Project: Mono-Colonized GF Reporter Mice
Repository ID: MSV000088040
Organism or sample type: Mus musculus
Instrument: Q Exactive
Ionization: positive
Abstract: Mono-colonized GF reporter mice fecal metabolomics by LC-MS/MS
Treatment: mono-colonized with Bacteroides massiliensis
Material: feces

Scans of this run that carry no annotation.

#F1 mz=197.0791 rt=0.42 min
55.9350 (524), 70.0656 (581), 72.0812 (409), 73.0288 (629), 84.0810 (747), 95.0856 (385), 111.0443 (910), 116.9638 (454), 123.0807 (424), 137.0966 (399), 139.0394 (347), 139.0758 (661), 152.0709 (556), 153.0548 (490), 168.1022 (456), 178.0728 (389), 181.0267 (565), 197.0796 (999)

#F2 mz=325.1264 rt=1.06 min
70.0656 (188), 84.0445 (68), 84.0811 (112), 87.0443 (93), 89.0599 (124), 114.0916 (121), 116.0710 (119), 153.0921 (82), 166.0613 (166), 199.0961 (67), 223.0945 (95), 237.1099 (124), 239.0896 (74), 243.0547 (99), 245.2787 (75), 294.0661 (66), 299.0096 (94), 325.1264 (999)

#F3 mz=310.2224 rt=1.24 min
57.9459 (367), 70.0656 (449), 77.0413 (415), 83.0491 (384), 84.0810 (578), 86.0965 (694), 91.8895 (646), 95.0856 (697), 115.0758 (810), 123.0806 (514), 155.1070 (999), 223.0940 (889), 253.1046 (484), 275.0941 (491)

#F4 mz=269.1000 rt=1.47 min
70.0656 (47), 95.0856 (52), 97.0650 (59), 109.0650 (67), 119.0862 (38), 123.0806 (40), 131.0711 (39), 151.1919 (42), 157.0606 (40), 181.0841 (56), 199.0065 (41), 201.0058 (41), 207.1003 (49), 211.0951 (55), 220.2498 (45), 251.1276 (57), 260.9371 (41), 269.0998 (999)

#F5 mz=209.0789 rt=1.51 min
80.9482 (32), 87.0442 (79), 97.0285 (32), 107.0858 (66), 109.0652 (44), 111.0444 (39), 121.1012 (42), 123.0808 (55), 124.0761 (32), 149.0602 (38), 151.0755 (54), 151.1122 (34), 163.0756 (44), 164.0708 (38), 165.0916 (37), 175.0968 (58), 191.1072 (41), 209.0789 (999)

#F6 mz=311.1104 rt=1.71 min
60.0560 (45), 65.8920 (45), 69.0703 (54), 70.0656 (60), 82.8707 (48), 84.0809 (62), 86.0967 (56), 101.0595 (57), 102.1348 (49), 125.0213 (75), 163.0305 (67), 181.0843 (154), 182.8009 (52), 186.0719 (57), 219.9272 (55), 260.9760 (67), 265.7985 (60), 311.1104 (999)
